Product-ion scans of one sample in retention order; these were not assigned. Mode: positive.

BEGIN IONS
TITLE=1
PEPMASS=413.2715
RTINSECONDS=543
51.0464 14
109.1000 10
145.0988 10
171.0061 23
173.1308 13
189.0141 94
189.1590 13
190.0191 27
207.0627 12
218.8927 13
225.1652 12
239.2125 16
253.1038 11
253.1988 13
273.1683 13
301.1425 100
302.1479 10
413.2656 38
END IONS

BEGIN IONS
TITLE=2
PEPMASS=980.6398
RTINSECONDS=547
360.3153 17
361.3199 16
415.2476 20
423.1559 22
498.9038 20
518.4071 15
607.7800 17
642.0945 17
643.1988 22
643.2947 100
644.2898 90
645.2925 15
647.4109 17
708.2844 17
777.6539 23
817.5724 17
847.5285 17
971.2787 17
END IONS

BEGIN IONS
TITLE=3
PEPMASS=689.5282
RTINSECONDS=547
93.9460 19
98.0616 19
184.0721 67
262.2516 34
316.9970 17
364.2866 17
397.3413 26
516.4794 60
517.4728 19
534.4864 100
535.4910 43
536.4879 19
548.5327 23
610.4668 18
636.4435 39
686.3727 16
687.4641 28
689.5204 54
END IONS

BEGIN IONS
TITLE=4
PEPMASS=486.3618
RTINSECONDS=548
73.9404 3
111.0803 3
141.8894 4
175.1331 3
226.9487 3
234.1116 3
244.0952 7
262.1006 19
263.1069 3
277.7196 3
284.2613 5
373.9965 4
374.2296 74
375.2317 15
376.2289 6
463.3536 3
484.3771 4
486.3549 100
END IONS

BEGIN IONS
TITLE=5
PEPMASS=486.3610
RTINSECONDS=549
203.7755 2
244.0934 5
262.1043 13
263.1108 2
289.0359 2
296.9924 2
299.7959 2
343.0355 2
361.3311 2
374.2280 54
375.2324 12
375.6981 2
376.2339 5
409.2662 2
435.8092 2
441.2823 2
479.0161 2
486.3537 100
END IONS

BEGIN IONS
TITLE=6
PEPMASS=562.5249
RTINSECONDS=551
104.1018 9
137.1299 9
142.9407 9
158.9606 10
211.1435 10
226.9476 39
244.7657 10
247.1863 12
256.2642 100
256.3093 12
257.2655 29
258.2732 14
281.2943 12
284.2941 49
285.2963 30
293.2408 10
401.9240 16
546.5336 11
END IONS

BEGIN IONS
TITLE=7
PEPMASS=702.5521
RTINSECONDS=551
111.0792 14
144.0176 13
158.9641 14
169.8331 12
184.0710 59
195.0050 28
226.9502 58
256.2610 20
325.2753 89
326.2693 21
339.2881 100
340.2910 20
362.9188 29
364.2635 18
390.2195 14
547.4930 16
550.4581 25
700.5186 30
END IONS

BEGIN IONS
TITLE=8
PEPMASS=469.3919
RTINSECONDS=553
172.1270 100
185.0722 66
211.0684 54
240.9162 41
256.2648 79
285.2882 80
296.1876 71
344.8431 63
376.8171 79
379.4162 75
401.2068 75
408.8601 64
416.2490 54
438.3418 50
444.0779 59
465.0246 32
465.9773 71
467.2920 84
END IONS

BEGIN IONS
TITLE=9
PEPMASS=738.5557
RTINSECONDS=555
155.1844 39
163.1465 59
164.1504 40
184.0712 93
185.0764 31
239.2703 44
241.1953 43
242.1927 35
273.2563 39
361.2683 52
558.4907 41
597.5176 100
598.5203 41
599.5277 31
611.5108 33
613.4999 39
684.6739 32
736.5312 43
END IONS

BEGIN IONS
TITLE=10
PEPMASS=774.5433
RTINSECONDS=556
120.9664 14
146.0001 12
164.0089 21
184.0727 100
226.9463 22
339.0977 13
351.2137 18
362.9189 15
387.2882 35
388.2887 11
392.2945 13
631.5199 11
703.4850 15
716.4528 19
729.4785 37
730.4897 13
772.5106 23
774.5397 16
END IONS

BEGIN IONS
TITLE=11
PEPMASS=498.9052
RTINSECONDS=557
90.9736 24
158.9631 100
160.9655 27
162.0474 28
193.1100 22
223.0938 20
226.9501 49
228.9515 20
229.1833 35
258.2778 24
269.2242 25
295.3153 21
311.2999 21
322.8630 26
495.8117 23
496.2369 24
496.4984 30
497.3275 28
END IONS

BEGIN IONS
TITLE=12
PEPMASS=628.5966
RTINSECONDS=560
158.9590 100
194.1589 51
216.9123 59
266.2528 57
288.9227 44
295.2947 45
300.2880 76
328.3685 48
343.3414 44
380.8702 52
480.8419 59
492.4867 47
506.4948 53
517.2795 53
562.5044 98
610.5676 48
617.8729 45
626.2216 51
END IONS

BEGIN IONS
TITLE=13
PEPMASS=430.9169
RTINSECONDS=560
90.9874 9
158.9639 100
184.8830 8
207.1283 9
226.9474 13
227.9446 14
232.1134 14
258.1949 12
311.2857 11
327.1121 9
363.1182 9
365.1753 11
369.2076 9
370.2594 11
374.0272 10
428.3308 10
429.2647 11
429.3834 12
END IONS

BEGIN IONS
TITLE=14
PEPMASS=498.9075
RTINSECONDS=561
90.9817 14
104.1019 13
158.9640 100
159.9679 22
176.9751 18
193.0769 13
195.1191 15
207.9421 12
226.9509 32
228.9607 13
233.0720 14
240.2716 15
242.2364 15
259.2827 18
284.3000 23
300.8958 18
311.2919 13
497.3090 15
END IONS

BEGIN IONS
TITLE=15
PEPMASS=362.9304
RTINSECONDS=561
93.0670 31
155.0902 44
157.0955 44
158.9636 100
165.0514 24
185.1319 57
195.1191 42
226.9525 90
251.1896 50
252.1867 38
253.1890 30
261.0310 41
278.9145 32
335.2269 30
361.1975 32
361.2256 44
361.2677 34
END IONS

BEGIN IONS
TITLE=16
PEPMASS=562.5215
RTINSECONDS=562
55.9906 24
83.9264 28
139.1100 25
158.9622 38
202.9873 23
215.1831 23
220.0978 25
226.9523 58
229.1204 25
256.2614 83
257.2659 43
275.2332 25
276.0687 27
284.2975 41
486.5292 24
495.3519 28
535.2892 28
562.5161 100
END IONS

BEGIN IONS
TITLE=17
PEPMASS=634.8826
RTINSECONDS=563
90.9723 13
111.1217 18
135.0489 14
148.0242 14
158.9609 12
184.0754 16
193.0577 17
226.9515 100
264.2708 13
267.2505 12
278.2872 15
294.9365 14
312.3329 14
328.3222 13
362.9252 27
368.3142 14
503.3610 15
520.3020 16
END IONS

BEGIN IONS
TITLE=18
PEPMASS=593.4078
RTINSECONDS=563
177.0520 18
193.0476 20
203.0865 14
213.0733 20
214.0795 12
236.2354 16
237.2476 14
264.2622 25
341.2076 16
396.8329 14
419.2343 14
477.3192 13
479.2579 21
481.2700 14
533.3887 28
554.3787 12
591.3860 100
593.4041 99
END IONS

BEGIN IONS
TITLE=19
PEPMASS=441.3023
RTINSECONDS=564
119.0846 14
125.0992 31
172.0098 32
186.0858 41
217.1599 40
232.0954 38
297.1368 11
313.2122 32
315.1499 73
316.1619 22
358.1553 35
371.1672 28
380.3896 34
383.1021 22
403.2016 29
439.2631 32
441.2961 100
END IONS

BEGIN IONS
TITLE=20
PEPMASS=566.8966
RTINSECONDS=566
156.0502 13
158.9708 16
182.0864 14
211.2418 13
226.9509 100
256.2648 16
263.1529 13
294.9429 13
309.2749 31
310.3149 15
311.3164 16
333.1906 15
359.2662 13
476.8205 16
533.2817 13
556.4077 13
564.5139 16
565.3599 20
END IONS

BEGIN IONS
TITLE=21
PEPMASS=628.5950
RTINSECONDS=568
164.1048 42
178.0059 45
197.1106 34
211.0945 34
272.2450 34
280.2047 34
296.2870 37
300.2831 70
311.1667 34
313.3176 40
329.3209 45
358.1738 34
463.2914 33
464.3216 37
556.5322 36
566.5566 100
625.6287 45
626.6310 42
END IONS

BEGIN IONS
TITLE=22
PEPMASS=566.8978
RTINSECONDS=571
74.0585 17
128.9547 15
136.0815 17
146.0512 16
158.9618 50
209.1541 19
218.1191 18
226.9493 100
238.2195 15
256.2612 16
282.2861 24
284.3054 18
285.3016 16
379.2458 16
416.2003 15
470.4576 20
499.4012 17
509.3532 15
END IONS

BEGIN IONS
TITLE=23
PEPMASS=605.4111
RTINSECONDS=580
117.0938 52
225.0777 80
226.0744 38
230.9360 57
247.1644 39
277.1731 39
283.2711 39
351.1654 51
381.1575 45
458.6940 45
462.2407 39
490.3218 58
495.2714 39
545.3782 57
602.4352 54
603.0908 46
603.4458 100
603.5008 39
END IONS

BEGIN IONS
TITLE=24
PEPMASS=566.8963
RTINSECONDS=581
58.9652 12
95.0905 15
107.0814 11
150.1219 12
158.9615 43
203.1461 14
222.1112 13
226.9506 100
227.9528 14
257.2396 12
309.1694 11
312.3214 18
387.3640 18
417.3365 13
445.1886 12
462.3812 14
467.3170 12
565.3397 12
END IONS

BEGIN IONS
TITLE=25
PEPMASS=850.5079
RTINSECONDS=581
158.9729 15
203.1341 20
226.9547 23
283.1484 14
363.0643 14
417.1943 15
514.8705 15
620.4208 15
646.8038 19
717.4910 20
718.4894 24
755.6407 16
782.4997 100
783.5142 51
784.5129 35
808.0048 15
847.5562 15
848.7775 15
END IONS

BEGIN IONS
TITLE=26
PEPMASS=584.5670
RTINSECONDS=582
114.0875 18
158.9658 19
176.9408 19
226.9473 29
242.9254 43
243.9433 19
256.2650 23
274.2869 20
284.2968 38
300.2947 25
311.2949 39
312.2906 18
318.3196 19
327.2058 21
370.2327 21
582.5792 23
582.8700 20
584.5620 100
END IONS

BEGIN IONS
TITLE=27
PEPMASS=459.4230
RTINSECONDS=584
142.1528 62
146.9785 82
165.0926 51
183.1377 69
184.8887 65
260.1230 51
278.2047 58
293.2586 60
312.8784 95
317.1285 62
393.1848 62
399.2978 100
401.3073 91
443.1867 85
456.3257 47
457.3120 47
457.3460 53
457.4132 96
END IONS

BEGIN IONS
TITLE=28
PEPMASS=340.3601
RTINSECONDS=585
102.0905 52
105.0701 62
114.0896 49
121.0985 43
149.0907 48
186.1833 100
236.2436 50
242.2487 61
246.9864 50
257.1444 7
335.1905 28
338.3367 36
END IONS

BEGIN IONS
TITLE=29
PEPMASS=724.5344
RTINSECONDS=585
100.0589 37
164.0063 68
166.0161 39
184.0697 71
361.2769 100
562.5209 38
564.4878 38
565.4877 38
572.5070 56
573.5164 53
583.4943 56
585.5210 71
663.4639 47
665.4621 42
681.4900 44
682.4875 41
682.5322 37
721.6602 41
END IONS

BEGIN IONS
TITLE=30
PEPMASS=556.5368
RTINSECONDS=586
158.9581 4
264.7038 3
270.2812 8
271.2774 5
283.2630 37
283.3063 3
284.2678 10
284.3214 3
298.2842 4
298.3086 3
311.2944 100
312.2966 13
336.1523 3
389.3322 4
398.9153 3
554.4573 12
554.5482 11
556.5308 9
END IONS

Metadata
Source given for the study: Bryozoan and Tunicates
Mass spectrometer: maXis
Preparation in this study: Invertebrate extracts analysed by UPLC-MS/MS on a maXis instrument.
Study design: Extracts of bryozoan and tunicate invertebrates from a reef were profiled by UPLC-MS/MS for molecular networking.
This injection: method: UPLC-MS/MS, maXis; material: invertebrate extract (bryozoan or tunicate)
Project: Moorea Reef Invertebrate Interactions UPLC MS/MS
